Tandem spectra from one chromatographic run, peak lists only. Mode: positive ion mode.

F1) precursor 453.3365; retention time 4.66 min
- 81.0704 <550>
- 93.0703 <499>
- 95.0859 <999>
- 107.0857 <743>
- 109.1015 <743>
- 119.0858 <591>
- 121.1014 <894>
- 123.1167 <498>
- 133.1013 <745>
- 135.1167 <496>
- 137.0961 <784>
- 145.1013 <602>
- 147.1168 <675>
- 159.1168 <699>
- 161.1322 <676>
- 173.1323 <621>
- 175.1485 <437>
- 201.1639 <470>

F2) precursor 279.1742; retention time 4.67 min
- 67.0548 <166>
- 81.0704 <226>
- 95.0858 <292>
- 149.0232 <393>
- 195.1168 <502>
- 211.1116 <999>
- 218.1086 <203>
- 219.1167 <319>
- 221.0967 <293>
- 221.1320 <464>
- 223.1116 <997>
- 235.1478 <449>
- 236.1191 <191>
- 237.1271 <432>
- 237.1627 <163>
- 246.1403 <297>
- 261.1636 <787>
- 279.1740 <445>

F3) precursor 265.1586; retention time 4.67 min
- 181.1008 <429>
- 195.1169 <128>
- 197.0961 <580>
- 205.1012 <231>
- 207.0805 <206>
- 207.1163 <135>
- 209.0960 <999>
- 210.0993 <109>
- 221.0990 <107>
- 221.1323 <650>
- 222.1041 <130>
- 222.1368 <120>
- 223.1118 <572>
- 223.1470 <352>
- 232.1252 <187>
- 247.1480 <860>
- 248.1512 <124>
- 265.1583 <267>

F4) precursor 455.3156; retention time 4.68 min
- 81.0704 <452>
- 95.0859 <862>
- 107.0858 <651>
- 109.1014 <999>
- 119.0856 <820>
- 121.1013 <729>
- 123.1168 <426>
- 133.1013 <753>
- 135.1167 <468>
- 145.1008 <368>
- 147.1167 <551>
- 149.1325 <356>
- 159.1167 <482>
- 161.1326 <436>
- 173.1324 <464>
- 185.1327 <336>
- 187.1482 <451>
- 189.1637 <384>

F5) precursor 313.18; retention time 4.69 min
- 67.0547 <30>
- 81.0702 <43>
- 93.0700 <29>
- 95.0858 <124>
- 121.1011 <33>
- 187.0750 <97>
- 197.0960 <29>
- 201.0909 <291>
- 209.0960 <32>
- 211.0745 <36>
- 212.0832 <66>
- 213.0905 <64>
- 225.0910 <54>
- 227.1064 <999>
- 228.1101 <98>
- 241.1228 <43>
- 295.1694 <120>
- 313.1792 <572>

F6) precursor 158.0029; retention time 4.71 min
- 55.9351 <167>
- 74.9381 <83>
- 76.9334 <54>
- 78.9975 <201>
- 90.9480 <32>
- 97.0079 <293>
- 102.0916 <43>
- 106.9922 <999>
- 107.9506 <36>
- 115.9642 <231>
- 117.9596 <170>
- 125.0026 <964>
- 128.9508 <219>
- 133.9747 <32>
- 135.9453 <111>
- 135.9696 <29>
- 146.9612 <56>
- 153.9557 <33>

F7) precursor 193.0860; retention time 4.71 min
- 79.0547 <148>
- 91.0546 <77>
- 103.0545 <112>
- 105.0701 <999>
- 106.0736 <51>
- 107.0492 <62>
- 118.0414 <87>
- 133.0648 <910>
- 133.1012 <68>
- 135.0439 <66>
- 135.0804 <118>
- 137.0595 <263>
- 150.0673 <326>
- 161.0595 <136>
- 165.0909 <648>
- 166.0944 <56>
- 178.0625 <58>
- 193.0858 <313>

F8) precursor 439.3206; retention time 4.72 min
- 81.0703 <394>
- 85.0653 <355>
- 95.0859 <695>
- 107.0857 <573>
- 109.1014 <645>
- 119.0857 <430>
- 121.1012 <575>
- 133.1011 <578>
- 135.0805 <456>
- 135.1167 <400>
- 137.0960 <999>
- 147.1168 <477>
- 149.0960 <462>
- 159.1165 <399>
- 161.1322 <380>
- 173.1323 <373>
- 175.1481 <346>
- 201.1638 <335>

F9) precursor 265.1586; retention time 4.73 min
- 81.0703 <74>
- 95.0862 <92>
- 109.1015 <73>
- 181.1010 <180>
- 195.0803 <79>
- 195.1170 <146>
- 197.0960 <294>
- 205.1007 <142>
- 207.0806 <174>
- 209.0959 <999>
- 210.0989 <102>
- 221.0981 <92>
- 221.1322 <298>
- 222.1038 <106>
- 223.1117 <501>
- 223.1467 <165>
- 247.1479 <364>
- 265.1588 <200>

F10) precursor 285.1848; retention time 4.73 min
- 95.0858 <121>
- 109.1015 <72>
- 133.0647 <191>
- 159.0802 <192>
- 171.0803 <153>
- 173.0960 <376>
- 181.0496 <66>
- 183.0804 <99>
- 185.0959 <167>
- 187.1118 <85>
- 197.0960 <273>
- 199.0751 <384>
- 199.1116 <999>
- 200.1151 <102>
- 211.1115 <327>
- 225.1272 <140>
- 267.1740 <179>
- 285.1841 <90>

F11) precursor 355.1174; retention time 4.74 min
- 131.0492 <155>
- 135.0440 <999>
- 136.0469 <53>
- 149.0596 <13>
- 161.0595 <109>
- 173.0597 <29>
- 176.0467 <14>
- 187.0749 <14>
- 189.0548 <10>
- 203.0852 <14>
- 215.0695 <14>
- 231.0798 <26>
- 259.0755 <14>
- 261.0906 <69>
- 289.0855 <46>
- 308.8991 <11>
- 339.9903 <23>
- 355.1166 <12>

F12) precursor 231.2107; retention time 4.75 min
- 69.0704 <203>
- 81.0703 <313>
- 83.0860 <301>
- 93.0702 <250>
- 95.0858 <427>
- 97.1014 <193>
- 107.0858 <338>
- 109.1014 <433>
- 121.1013 <442>
- 123.1169 <254>
- 133.1012 <205>
- 135.1168 <904>
- 147.1167 <323>
- 149.1323 <978>
- 161.1323 <494>
- 163.1480 <229>
- 175.1480 <630>
- 231.2104 <999>

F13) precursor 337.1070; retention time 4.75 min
- 131.0492 <999>
- 132.0525 <45>
- 135.0440 <506>
- 147.0442 <57>
- 153.0908 <44>
- 161.0596 <783>
- 162.0626 <55>
- 163.0385 <48>
- 176.0467 <97>
- 177.0546 <75>
- 231.0806 <76>
- 259.0748 <57>
- 261.0908 <353>
- 262.0940 <39>
- 289.0856 <330>
- 290.0883 <47>
- 319.0960 <153>
- 337.1069 <132>

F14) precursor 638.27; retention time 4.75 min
- 176.0443 <43>
- 189.0517 <89>
- 203.0675 <71>
- 204.0391 <225>
- 205.0471 <194>
- 206.0508 <88>
- 213.0886 <123>
- 216.0753 <116>
- 217.0828 <38>
- 229.0834 <120>
- 244.1071 <118>
- 245.1134 <97>
- 411.1413 <262>
- 412.1422 <86>
- 425.1573 <75>
- 426.1643 <999>
- 427.1685 <417>
- 638.2639 <41>

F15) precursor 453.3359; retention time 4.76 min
- 64.0732 <583>
- 81.0701 <475>
- 93.0703 <424>
- 95.0858 <953>
- 107.0857 <674>
- 109.1014 <636>
- 119.0857 <549>
- 121.1014 <999>
- 133.1011 <536>
- 135.1168 <612>
- 145.1013 <452>
- 147.1167 <649>
- 159.1166 <537>
- 161.1324 <745>
- 173.1323 <498>
- 175.1479 <552>
- 201.1641 <359>
- 229.1946 <536>

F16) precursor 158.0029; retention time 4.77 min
- 55.9351 <148>
- 74.9380 <89>
- 76.9334 <56>
- 78.9975 <172>
- 90.9480 <34>
- 92.9484 <33>
- 97.0079 <316>
- 102.0916 <45>
- 106.9922 <923>
- 107.9506 <32>
- 115.9642 <247>
- 117.9596 <190>
- 125.0026 <999>
- 128.9508 <201>
- 133.9746 <45>
- 135.9453 <96>
- 146.9613 <53>
- 153.9558 <31>

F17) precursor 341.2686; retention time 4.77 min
- 69.0704 <297>
- 81.0704 <764>
- 95.0859 <999>
- 107.0858 <460>
- 109.1014 <585>
- 121.1014 <423>
- 123.1171 <311>
- 133.1011 <310>
- 135.1169 <287>
- 149.1324 <352>
- 151.0752 <356>
- 163.1482 <318>
- 175.1479 <303>
- 177.1636 <374>
- 203.1793 <418>
- 233.2262 <813>
- 259.2417 <654>
- 277.2522 <531>

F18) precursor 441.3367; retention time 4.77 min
- 81.0704 <451>
- 83.0861 <438>
- 85.0652 <999>
- 95.0859 <830>
- 97.1015 <626>
- 107.0857 <767>
- 109.1015 <595>
- 119.0856 <568>
- 121.1012 <898>
- 133.1012 <621>
- 135.1168 <592>
- 145.1010 <481>
- 147.1168 <842>
- 159.1167 <471>
- 161.1324 <772>
- 173.1324 <602>
- 175.1481 <659>
- 187.1481 <779>

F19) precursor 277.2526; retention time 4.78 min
- 69.0705 <342>
- 81.0704 <937>
- 83.0860 <212>
- 93.0702 <312>
- 95.0859 <999>
- 105.0702 <318>
- 107.0858 <528>
- 109.1014 <515>
- 119.0857 <276>
- 121.1013 <421>
- 123.1170 <236>
- 133.1012 <271>
- 135.1168 <264>
- 147.1168 <293>
- 149.1324 <266>
- 177.1638 <252>
- 233.2263 <259>
- 277.2522 <294>

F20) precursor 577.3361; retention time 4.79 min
- 161.0575 <331>
- 177.0892 <186>
- 189.0886 <48>
- 193.0832 <153>
- 203.1042 <47>
- 229.1198 <999>
- 230.1251 <41>
- 245.1153 <201>
- 245.1517 <94>
- 259.1317 <44>
- 261.1090 <51>
- 277.1408 <41>
- 311.1626 <45>
- 313.1770 <478>
- 329.1714 <143>
- 345.2039 <117>
- 395.2192 <112>
- 413.2283 <196>

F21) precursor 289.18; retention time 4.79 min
- 81.0704 <835>
- 93.0703 <502>
- 95.0859 <989>
- 105.0701 <377>
- 107.0858 <878>
- 109.1014 <899>
- 119.0857 <362>
- 121.1013 <766>
- 123.1169 <669>
- 133.1012 <370>
- 135.1168 <999>
- 147.1168 <306>
- 149.1324 <598>
- 161.1324 <359>
- 163.1480 <717>
- 175.1481 <436>
- 245.2263 <256>
- 289.1806 <377>

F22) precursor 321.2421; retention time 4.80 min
- 69.0704 <135>
- 81.0703 <181>
- 93.0702 <166>
- 95.0858 <999>
- 105.0700 <206>
- 107.0856 <175>
- 109.1011 <130>
- 119.0855 <181>
- 121.1013 <162>
- 131.0854 <245>
- 133.1010 <151>
- 135.1166 <147>
- 137.0957 <104>
- 145.1009 <280>
- 147.1165 <113>
- 159.1168 <168>
- 173.1322 <250>
- 303.2316 <115>

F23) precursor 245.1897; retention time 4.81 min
- 69.0703 <222>
- 81.0702 <290>
- 95.0857 <332>
- 105.0700 <194>
- 107.0856 <177>
- 109.0648 <510>
- 109.1013 <205>
- 111.1168 <178>
- 119.0855 <163>
- 121.0647 <999>
- 121.1010 <198>
- 123.1167 <165>
- 135.0802 <192>
- 135.1166 <211>
- 149.1322 <187>
- 161.1321 <182>
- 227.1788 <404>
- 245.1894 <821>

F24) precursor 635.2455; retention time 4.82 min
- 189.0520 <176>
- 203.0676 <103>
- 204.0390 <378>
- 205.0470 <50>
- 213.0882 <236>
- 216.0753 <193>
- 217.0822 <37>
- 229.0831 <212>
- 232.0692 <71>
- 244.1068 <185>
- 245.1143 <115>
- 273.1096 <84>
- 397.1601 <79>
- 411.1407 <434>
- 412.1441 <49>
- 425.1561 <69>
- 426.1642 <999>
- 427.1680 <132>

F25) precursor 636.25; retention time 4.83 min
- 189.0524 <233>
- 203.0674 <106>
- 204.0391 <459>
- 205.0449 <109>
- 213.0878 <281>
- 214.0916 <40>
- 216.0754 <262>
- 229.0832 <333>
- 232.0696 <79>
- 244.1062 <184>
- 245.1131 <166>
- 273.1088 <73>
- 397.1612 <74>
- 411.1411 <459>
- 412.1457 <190>
- 425.1575 <82>
- 426.1639 <999>
- 427.1682 <475>

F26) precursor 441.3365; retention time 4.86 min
- 81.0704 <532>
- 85.0652 <545>
- 95.0859 <999>
- 107.0858 <731>
- 109.1015 <950>
- 119.0858 <582>
- 121.1014 <975>
- 123.1170 <611>
- 133.1012 <728>
- 135.1169 <810>
- 147.1168 <602>
- 149.1325 <471>
- 159.1168 <533>
- 161.1326 <760>
- 173.1328 <488>
- 175.1482 <861>
- 187.1479 <438>
- 201.1636 <438>

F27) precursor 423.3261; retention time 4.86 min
- 85.0653 <999>
- 95.0859 <966>
- 107.0859 <783>
- 109.1015 <825>
- 119.0857 <617>
- 121.1014 <819>
- 133.1013 <818>
- 135.1169 <799>
- 145.1012 <568>
- 147.1167 <873>
- 159.1167 <659>
- 161.1324 <624>
- 173.1324 <617>
- 175.1481 <590>
- 177.1638 <475>
- 187.1481 <579>
- 199.1483 <479>
- 203.1429 <644>

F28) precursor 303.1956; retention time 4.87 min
- 69.0704 <15>
- 81.0705 <16>
- 95.0858 <24>
- 107.0494 <19>
- 109.1013 <14>
- 123.1170 <34>
- 131.0858 <10>
- 145.1012 <14>
- 147.0804 <27>
- 149.0597 <447>
- 150.0630 <28>
- 159.0806 <14>
- 159.1162 <11>
- 163.0752 <68>
- 173.0958 <18>
- 173.1322 <13>
- 285.1849 <23>
- 303.1953 <999>

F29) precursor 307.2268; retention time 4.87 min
- 69.0705 <146>
- 81.0703 <204>
- 93.0703 <132>
- 95.0859 <999>
- 107.0858 <182>
- 119.0857 <137>
- 121.1013 <459>
- 133.1012 <136>
- 135.1168 <213>
- 145.1012 <131>
- 147.1168 <182>
- 149.1324 <300>
- 159.1167 <146>
- 173.1324 <368>
- 219.2106 <141>
- 237.1483 <156>
- 243.2105 <331>
- 261.2209 <154>

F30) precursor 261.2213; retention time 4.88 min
- 69.0704 <154>
- 81.0703 <127>
- 93.0702 <95>
- 95.0859 <999>
- 105.0701 <392>
- 107.0858 <129>
- 109.1014 <97>
- 119.0857 <157>
- 121.1012 <153>
- 131.0856 <225>
- 133.1012 <187>
- 135.1168 <143>
- 145.1011 <193>
- 147.1167 <174>
- 159.1167 <153>
- 219.2105 <144>
- 243.2105 <89>
- 261.2211 <132>

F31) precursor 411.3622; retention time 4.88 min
- 81.0703 <632>
- 95.0859 <999>
- 107.0858 <467>
- 109.1014 <802>
- 119.0856 <383>
- 121.1012 <563>
- 123.1169 <529>
- 135.1168 <465>
- 147.1166 <367>
- 149.1323 <328>
- 161.1322 <437>
- 163.1480 <338>
- 173.1325 <319>
- 175.1480 <483>
- 187.1481 <329>
- 189.1636 <413>
- 215.1795 <304>
- 393.3514 <328>

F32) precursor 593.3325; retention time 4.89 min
- 149.0571 <35>
- 161.0572 <756>
- 189.0887 <80>
- 193.0835 <190>
- 203.1043 <76>
- 229.1198 <999>
- 230.1230 <67>
- 245.1157 <64>
- 257.1509 <92>
- 261.1083 <132>
- 269.1519 <38>
- 285.1464 <37>
- 311.1619 <245>
- 327.1935 <101>
- 329.1721 <483>
- 331.1000 <36>
- 395.2170 <75>
- 429.2256 <35>

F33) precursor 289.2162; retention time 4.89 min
- 69.0705 <209>
- 81.0704 <313>
- 95.0860 <500>
- 105.0702 <229>
- 107.0858 <340>
- 109.1015 <229>
- 119.0857 <218>
- 121.1014 <322>
- 133.1012 <310>
- 135.1169 <427>
- 145.1012 <294>
- 147.1168 <285>
- 159.1168 <533>
- 161.1325 <218>
- 173.1325 <327>
- 187.1481 <429>
- 243.2106 <999>
- 289.2159 <234>

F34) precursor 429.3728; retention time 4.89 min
- 81.0704 <698>
- 93.0703 <275>
- 95.0859 <999>
- 97.1014 <225>
- 107.0859 <582>
- 109.1016 <922>
- 119.0855 <290>
- 121.1013 <666>
- 123.1170 <821>
- 133.1013 <379>
- 135.1169 <880>
- 137.1327 <227>
- 147.1166 <269>
- 149.1329 <445>
- 161.1324 <283>
- 163.1485 <256>
- 189.1638 <316>
- 215.1800 <395>

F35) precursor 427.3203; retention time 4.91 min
- 63.9112 <527>
- 81.0702 <482>
- 95.0858 <828>
- 107.0857 <521>
- 109.1012 <466>
- 119.0854 <438>
- 121.1011 <623>
- 133.1010 <603>
- 135.1167 <492>
- 147.1165 <655>
- 149.1320 <482>
- 161.1322 <999>
- 173.1320 <357>
- 175.1476 <526>
- 187.1480 <402>
- 189.1634 <330>
- 201.1636 <752>
- 409.3078 <478>

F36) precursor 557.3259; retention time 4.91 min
- 107.0855 <36>
- 121.1009 <38>
- 123.1168 <47>
- 147.1162 <40>
- 153.0180 <137>
- 213.0902 <87>
- 317.1164 <410>
- 318.1197 <42>
- 319.1322 <204>
- 331.1323 <41>
- 333.1486 <113>
- 373.1775 <38>
- 385.1791 <183>
- 386.1817 <38>
- 453.2408 <125>
- 471.2523 <999>
- 472.2555 <176>
- 539.3162 <57>

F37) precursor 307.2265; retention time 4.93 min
- 69.0704 <175>
- 81.0703 <235>
- 93.0703 <159>
- 95.0858 <999>
- 107.0856 <205>
- 109.1011 <160>
- 119.0857 <185>
- 121.1012 <500>
- 135.1168 <262>
- 145.1010 <151>
- 147.1165 <186>
- 149.1325 <329>
- 159.1167 <164>
- 173.1322 <392>
- 187.1478 <151>
- 219.2105 <167>
- 221.0954 <161>
- 243.2103 <282>

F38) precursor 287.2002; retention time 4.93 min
- 81.0702 <29>
- 95.0858 <75>
- 109.1012 <81>
- 133.1010 <68>
- 147.0802 <999>
- 148.0835 <72>
- 149.0958 <619>
- 150.0992 <39>
- 159.0801 <52>
- 161.0958 <39>
- 163.1113 <34>
- 173.0958 <87>
- 183.0799 <33>
- 199.1112 <45>
- 253.1580 <58>
- 254.1631 <31>
- 255.1374 <40>
- 287.1998 <452>

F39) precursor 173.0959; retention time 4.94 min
- 79.0546 <18>
- 105.0700 <28>
- 107.0492 <18>
- 117.0699 <96>
- 130.0778 <18>
- 131.0490 <50>
- 131.0854 <37>
- 132.0573 <20>
- 143.0852 <15>
- 144.0568 <129>
- 145.0646 <483>
- 145.1009 <186>
- 146.0679 <30>
- 155.0601 <32>
- 155.0851 <75>
- 158.0723 <217>
- 159.0755 <14>
- 173.0958 <999>

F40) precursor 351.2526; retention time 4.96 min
- 67.0548 <409>
- 79.0547 <413>
- 81.0703 <539>
- 91.0545 <355>
- 93.0702 <827>
- 95.0858 <548>
- 105.0701 <566>
- 107.0857 <592>
- 119.0856 <726>
- 121.1013 <576>
- 133.1011 <907>
- 135.1167 <693>
- 145.1011 <381>
- 147.1166 <961>
- 149.1322 <412>
- 159.1167 <385>
- 161.1324 <695>
- 259.2053 <999>

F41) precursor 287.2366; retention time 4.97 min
- 81.0703 <102>
- 93.0702 <124>
- 95.0858 <237>
- 105.0702 <154>
- 107.0857 <172>
- 109.1013 <187>
- 119.0856 <129>
- 121.1012 <112>
- 131.0855 <106>
- 133.1012 <250>
- 135.1167 <369>
- 145.1009 <104>
- 147.0802 <999>
- 147.1167 <185>
- 149.0959 <623>
- 173.0960 <107>
- 213.1631 <136>
- 269.2257 <159>

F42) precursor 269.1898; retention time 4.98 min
- 55.0549 <210>
- 69.0705 <379>
- 83.0860 <243>
- 95.0858 <146>
- 97.1015 <222>
- 131.0857 <249>
- 133.0648 <234>
- 159.0802 <307>
- 171.0804 <302>
- 171.1166 <142>
- 173.0961 <561>
- 185.0960 <999>
- 185.1320 <166>
- 187.1116 <224>
- 199.1116 <560>
- 213.1275 <306>
- 254.1662 <521>
- 269.1901 <276>

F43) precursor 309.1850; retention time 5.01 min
- 55.0549 <155>
- 67.0549 <88>
- 81.0703 <110>
- 83.0859 <182>
- 95.0858 <198>
- 109.1015 <89>
- 121.1011 <99>
- 157.0646 <286>
- 171.0803 <88>
- 183.0806 <123>
- 195.0805 <85>
- 197.0954 <149>
- 211.1116 <108>
- 221.0956 <264>
- 223.1113 <88>
- 239.1062 <999>
- 240.1096 <118>
- 309.1848 <100>

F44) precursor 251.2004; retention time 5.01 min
- 67.0548 <935>
- 69.0704 <120>
- 79.0546 <147>
- 81.0703 <999>
- 93.0702 <258>
- 95.0858 <636>
- 107.0857 <235>
- 109.1013 <298>
- 119.0856 <85>
- 121.1012 <388>
- 123.1168 <188>
- 131.0854 <103>
- 135.1167 <312>
- 137.1324 <99>
- 145.1009 <94>
- 149.0959 <114>
- 149.1322 <112>
- 163.1115 <129>

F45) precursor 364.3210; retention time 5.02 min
- 57.0705 <23>
- 70.0657 <17>
- 71.0860 <17>
- 86.0604 <23>
- 88.0761 <90>
- 91.0546 <999>
- 92.0579 <45>
- 102.0915 <50>
- 104.0711 <14>
- 118.0865 <54>
- 212.2371 <21>
- 242.2475 <131>
- 254.2477 <32>
- 256.2632 <510>
- 257.2665 <56>
- 272.2580 <334>
- 273.2614 <34>
- 364.3206 <260>

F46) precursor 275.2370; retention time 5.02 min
- 81.0704 <291>
- 93.0702 <266>
- 95.0859 <999>
- 105.0701 <414>
- 107.0857 <429>
- 109.1014 <249>
- 119.0856 <432>
- 121.1013 <253>
- 131.0856 <203>
- 133.1012 <303>
- 135.1168 <244>
- 145.1011 <295>
- 147.1167 <953>
- 159.1168 <216>
- 161.1322 <237>
- 173.1324 <200>
- 257.2259 <373>
- 275.2367 <549>

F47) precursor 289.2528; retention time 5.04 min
- 69.0705 <148>
- 81.0704 <388>
- 93.0703 <195>
- 95.0859 <470>
- 106.0866 <199>
- 107.0858 <322>
- 109.1014 <370>
- 119.0857 <143>
- 121.1015 <277>
- 123.1170 <341>
- 135.1168 <175>
- 147.1171 <142>
- 149.1325 <513>
- 161.1324 <156>
- 163.1481 <999>
- 175.1483 <175>
- 271.2418 <137>
- 289.2521 <155>

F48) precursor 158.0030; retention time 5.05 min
- 55.9351 <129>
- 74.9380 <119>
- 76.9335 <73>
- 78.9975 <168>
- 90.9480 <26>
- 92.9484 <39>
- 97.0079 <296>
- 102.0916 <51>
- 106.9922 <931>
- 107.9506 <25>
- 115.9643 <342>
- 117.9596 <261>
- 125.0026 <999>
- 128.9508 <170>
- 133.9746 <58>
- 135.9454 <82>
- 135.9699 <38>
- 146.9613 <49>

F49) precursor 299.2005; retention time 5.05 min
- 81.0703 <160>
- 95.0858 <264>
- 107.0857 <193>
- 109.1015 <212>
- 133.1013 <170>
- 147.0804 <502>
- 171.0804 <999>
- 183.0805 <310>
- 185.0960 <217>
- 197.0959 <343>
- 199.1117 <182>
- 211.1115 <376>
- 213.0913 <313>
- 213.1275 <178>
- 225.1271 <372>
- 252.1506 <280>
- 267.1743 <377>
- 299.2000 <263>

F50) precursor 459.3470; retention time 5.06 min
- 81.0705 <579>
- 93.0702 <333>
- 95.0859 <982>
- 107.0856 <619>
- 109.1014 <999>
- 111.0809 <350>
- 119.0857 <464>
- 121.1015 <697>
- 123.1168 <376>
- 133.1013 <438>
- 135.1169 <661>
- 145.1015 <339>
- 149.1326 <408>
- 159.1165 <340>
- 161.1324 <572>
- 173.1324 <354>
- 175.1478 <350>
- 189.1634 <335>

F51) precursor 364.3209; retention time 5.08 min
- 57.0705 <24>
- 81.0702 <27>
- 88.0762 <82>
- 89.0601 <24>
- 91.0546 <999>
- 92.0579 <43>
- 93.0703 <24>
- 95.0859 <31>
- 102.0917 <52>
- 104.0708 <25>
- 118.0864 <59>
- 242.2477 <123>
- 254.2480 <32>
- 256.2632 <508>
- 257.2671 <61>
- 272.2581 <318>
- 273.2622 <40>
- 364.3208 <260>

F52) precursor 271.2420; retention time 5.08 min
- 81.0704 <302>
- 95.0859 <500>
- 105.0701 <201>
- 107.0858 <315>
- 109.1014 <529>
- 119.0856 <210>
- 121.1013 <324>
- 123.1169 <248>
- 133.1012 <226>
- 147.1167 <243>
- 149.1324 <386>
- 161.1324 <352>
- 163.1480 <332>
- 175.1481 <357>
- 187.1479 <193>
- 201.1636 <289>
- 215.1793 <326>
- 271.2417 <999>

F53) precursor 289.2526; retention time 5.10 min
- 67.0548 <95>
- 69.0704 <93>
- 81.0703 <278>
- 93.0702 <134>
- 95.0859 <292>
- 107.0858 <252>
- 109.1014 <241>
- 121.1013 <157>
- 123.1169 <237>
- 133.1012 <86>
- 135.1168 <159>
- 147.1168 <81>
- 149.1324 <431>
- 161.1322 <112>
- 163.1479 <999>
- 175.1481 <118>
- 271.2414 <99>
- 289.2521 <164>

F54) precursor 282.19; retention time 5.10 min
- 55.0549 <107>
- 69.0704 <20>
- 81.0703 <20>
- 83.0860 <114>
- 84.0893 <13>
- 95.0860 <21>
- 97.1015 <16>
- 121.1012 <13>
- 183.1169 <21>
- 196.0878 <24>
- 197.0958 <91>
- 211.1116 <999>
- 212.1149 <394>
- 213.1161 <16>
- 225.1272 <54>
- 226.1307 <27>
- 277.1220 <13>
- 282.1927 <22>

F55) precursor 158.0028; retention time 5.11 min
- 55.9351 <131>
- 74.9381 <126>
- 76.9335 <81>
- 78.9975 <184>
- 90.9482 <28>
- 92.9484 <42>
- 97.0079 <299>
- 102.0916 <51>
- 106.9922 <955>
- 115.9642 <344>
- 117.9596 <259>
- 125.0026 <999>
- 128.9507 <177>
- 133.9745 <48>
- 135.9453 <81>
- 135.9698 <40>
- 146.9612 <51>
- 153.9555 <28>

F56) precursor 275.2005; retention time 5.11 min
- 67.0548 <243>
- 69.0705 <268>
- 81.0703 <406>
- 91.0545 <266>
- 93.0702 <371>
- 95.0858 <312>
- 105.0701 <504>
- 107.0858 <334>
- 109.0649 <234>
- 119.0856 <398>
- 121.1012 <234>
- 131.0855 <334>
- 133.1011 <541>
- 145.1010 <303>
- 147.1167 <540>
- 159.1166 <272>
- 257.1896 <227>
- 275.2002 <999>

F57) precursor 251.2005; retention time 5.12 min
- 67.0548 <885>
- 69.0705 <82>
- 79.0546 <140>
- 81.0703 <999>
- 85.0652 <79>
- 93.0702 <256>
- 95.0858 <673>
- 107.0857 <251>
- 109.1013 <272>
- 121.1012 <358>
- 123.1169 <189>
- 131.0855 <96>
- 135.1167 <276>
- 137.1323 <94>
- 145.1012 <92>
- 149.0960 <131>
- 149.1324 <111>
- 163.1115 <123>

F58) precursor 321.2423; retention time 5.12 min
- 81.0705 <379>
- 93.0701 <353>
- 95.0857 <658>
- 107.0858 <543>
- 109.1014 <405>
- 119.0854 <402>
- 121.1014 <611>
- 125.0961 <763>
- 127.0753 <289>
- 135.1167 <991>
- 145.1011 <344>
- 147.1168 <535>
- 149.0961 <956>
- 151.1123 <312>
- 199.1479 <319>
- 201.1636 <468>
- 271.2054 <999>
- 311.1788 <908>

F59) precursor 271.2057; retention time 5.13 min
- 81.0702 <436>
- 93.0703 <401>
- 95.0858 <632>
- 107.0858 <567>
- 109.1014 <665>
- 119.0856 <637>
- 121.1014 <826>
- 133.1011 <468>
- 145.1011 <498>
- 147.1165 <423>
- 149.0960 <913>
- 159.1166 <510>
- 185.1325 <437>
- 189.1270 <443>
- 201.1272 <551>
- 201.1635 <913>
- 215.1429 <585>
- 271.2051 <999>

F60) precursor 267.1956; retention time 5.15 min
- 55.0549 <54>
- 67.0548 <50>
- 69.0704 <44>
- 71.0861 <999>
- 81.0704 <91>
- 83.0860 <62>
- 91.0546 <58>
- 93.0703 <50>
- 95.0858 <76>
- 99.0808 <424>
- 107.0493 <71>
- 119.0856 <44>
- 133.1012 <70>
- 135.0805 <66>
- 137.0960 <46>
- 149.0961 <119>
- 151.1117 <155>
- 197.0962 <94>

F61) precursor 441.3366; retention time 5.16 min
- 69.0704 <154>
- 81.0703 <673>
- 95.0858 <995>
- 107.0858 <153>
- 109.1014 <482>
- 121.1013 <189>
- 123.1169 <465>
- 133.1012 <126>
- 135.1169 <169>
- 137.1324 <999>
- 147.1167 <135>
- 149.1323 <142>
- 159.1167 <138>
- 173.1323 <118>
- 185.1324 <115>
- 187.1481 <119>
- 199.1479 <136>
- 215.1431 <203>

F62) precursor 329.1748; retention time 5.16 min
- 56.0502 <42>
- 60.0451 <126>
- 67.0547 <27>
- 69.0705 <26>
- 72.0449 <20>
- 74.0606 <999>
- 75.0639 <34>
- 79.0546 <24>
- 81.0703 <37>
- 83.0860 <18>
- 93.0702 <19>
- 95.0858 <38>
- 109.1015 <27>
- 121.1011 <23>
- 229.0857 <721>
- 230.0889 <72>
- 268.2632 <24>
- 329.1724 <21>

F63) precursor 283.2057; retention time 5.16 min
- 55.0549 <69>
- 69.0705 <231>
- 83.0860 <97>
- 97.1015 <74>
- 123.1169 <94>
- 147.0803 <157>
- 161.0960 <212>
- 173.0961 <182>
- 175.1116 <150>
- 185.0960 <194>
- 187.1117 <271>
- 199.1117 <652>
- 200.1154 <73>
- 201.1272 <223>
- 213.1272 <393>
- 227.1429 <243>
- 241.1584 <141>
- 283.2054 <999>

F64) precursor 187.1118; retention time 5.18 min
- 79.0548 <31>
- 88.0220 <32>
- 117.0701 <25>
- 131.0856 <142>
- 141.0700 <32>
- 144.0935 <20>
- 145.0648 <73>
- 145.1012 <45>
- 146.0729 <32>
- 154.0778 <21>
- 158.0727 <236>
- 159.0805 <435>
- 159.1167 <152>
- 160.0837 <36>
- 169.1012 <60>
- 172.0882 <298>
- 173.0920 <27>
- 187.1117 <999>

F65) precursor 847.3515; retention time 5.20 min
- 176.0441 <27>
- 203.0676 <19>
- 204.0395 <23>
- 205.0471 <999>
- 206.0506 <52>
- 216.0758 <52>
- 217.0824 <17>
- 232.0707 <47>
- 233.0784 <203>
- 411.1395 <20>
- 426.1646 <79>
- 427.1721 <102>
- 439.1726 <85>
- 443.1681 <39>
- 455.2062 <21>
- 637.2612 <18>
- 649.2610 <17>
- 847.3419 <14>

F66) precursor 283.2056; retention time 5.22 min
- 55.0550 <92>
- 69.0705 <280>
- 83.0860 <137>
- 97.1017 <89>
- 123.1171 <114>
- 147.0803 <175>
- 161.0960 <198>
- 173.0962 <180>
- 175.1115 <140>
- 185.0961 <213>
- 187.1117 <310>
- 197.0961 <93>
- 199.1117 <611>
- 201.1272 <228>
- 213.1272 <361>
- 227.1428 <291>
- 241.1587 <125>
- 283.2054 <999>

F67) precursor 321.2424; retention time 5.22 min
- 81.0704 <225>
- 93.0702 <198>
- 95.0859 <294>
- 107.0859 <398>
- 119.0857 <191>
- 121.1013 <403>
- 123.1170 <226>
- 125.0963 <402>
- 133.1012 <197>
- 135.0806 <805>
- 135.1168 <695>
- 145.1015 <199>
- 147.1169 <347>
- 149.0962 <999>
- 153.0908 <201>
- 175.1117 <240>
- 201.1636 <215>
- 271.2063 <516>

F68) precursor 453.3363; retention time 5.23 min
- 81.0704 <446>
- 95.0858 <659>
- 107.0857 <596>
- 109.1014 <565>
- 119.0856 <618>
- 121.1013 <789>
- 133.1012 <695>
- 135.1167 <486>
- 137.0961 <999>
- 147.1167 <560>
- 149.0961 <440>
- 149.1324 <491>
- 159.1169 <500>
- 161.1325 <564>
- 173.1324 <573>
- 175.1481 <442>
- 187.1481 <449>
- 189.1636 <504>

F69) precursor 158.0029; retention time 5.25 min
- 55.9351 <111>
- 74.9380 <149>
- 76.9335 <91>
- 78.9975 <171>
- 92.9485 <42>
- 97.0079 <297>
- 102.0917 <60>
- 106.9922 <984>
- 115.9642 <391>
- 116.9609 <29>
- 117.9596 <292>
- 125.0026 <999>
- 128.9507 <152>
- 131.0854 <30>
- 133.9745 <59>
- 135.9454 <73>
- 135.9700 <51>
- 146.9611 <38>

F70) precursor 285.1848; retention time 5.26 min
- 55.0549 <233>
- 83.0860 <274>
- 95.0858 <207>
- 109.1014 <154>
- 119.0856 <170>
- 147.0804 <319>
- 159.0802 <367>
- 171.0802 <223>
- 173.0960 <438>
- 185.0960 <276>
- 187.1115 <184>
- 197.0959 <628>
- 199.0753 <191>
- 199.1116 <999>
- 201.1274 <182>
- 211.1116 <238>
- 267.1737 <245>
- 285.1844 <345>

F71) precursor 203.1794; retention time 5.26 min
- 67.0549 <79>
- 69.0704 <97>
- 81.0703 <258>
- 84.9601 <279>
- 93.0702 <153>
- 95.0858 <582>
- 105.0701 <364>
- 107.0857 <349>
- 109.1013 <434>
- 119.0856 <539>
- 121.1012 <246>
- 123.1168 <91>
- 133.1011 <400>
- 147.1167 <631>
- 161.1323 <273>
- 162.9730 <81>
- 175.1479 <202>
- 203.1792 <999>

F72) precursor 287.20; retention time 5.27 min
- 55.0550 <75>
- 81.0704 <91>
- 95.0860 <121>
- 107.0857 <100>
- 109.1015 <120>
- 121.1014 <75>
- 125.0962 <196>
- 133.1012 <86>
- 135.0806 <161>
- 147.0804 <290>
- 149.0961 <318>
- 151.1117 <125>
- 173.0961 <97>
- 175.1116 <87>
- 200.1151 <103>
- 201.1275 <145>
- 269.1895 <79>
- 287.2002 <999>

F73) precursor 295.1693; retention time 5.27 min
- 81.0705 <46>
- 93.0702 <34>
- 95.0859 <48>
- 195.1169 <108>
- 208.0883 <35>
- 211.1115 <49>
- 223.1116 <999>
- 224.1151 <117>
- 234.1039 <99>
- 235.1116 <319>
- 236.1163 <43>
- 237.0906 <64>
- 237.1271 <35>
- 252.1143 <104>
- 253.1218 <87>
- 262.1357 <40>
- 277.1585 <227>
- 295.1692 <190>

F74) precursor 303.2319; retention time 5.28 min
- 57.0342 <291>
- 81.0704 <161>
- 93.0704 <213>
- 95.0860 <301>
- 107.0858 <274>
- 109.1015 <372>
- 119.0855 <258>
- 121.1014 <330>
- 123.1171 <174>
- 133.1013 <389>
- 135.1168 <553>
- 147.1169 <168>
- 151.1117 <292>
- 161.1322 <239>
- 177.1275 <631>
- 195.0803 <195>
- 285.2211 <234>
- 303.2313 <999>

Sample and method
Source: Euphorbiaceae
Acquired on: Q-Exactive Plus
Preparation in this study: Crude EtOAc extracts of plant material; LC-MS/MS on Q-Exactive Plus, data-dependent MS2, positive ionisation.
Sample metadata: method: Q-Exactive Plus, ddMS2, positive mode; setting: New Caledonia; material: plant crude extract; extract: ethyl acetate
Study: New Caledonian Euphorbiaceae part2
Repository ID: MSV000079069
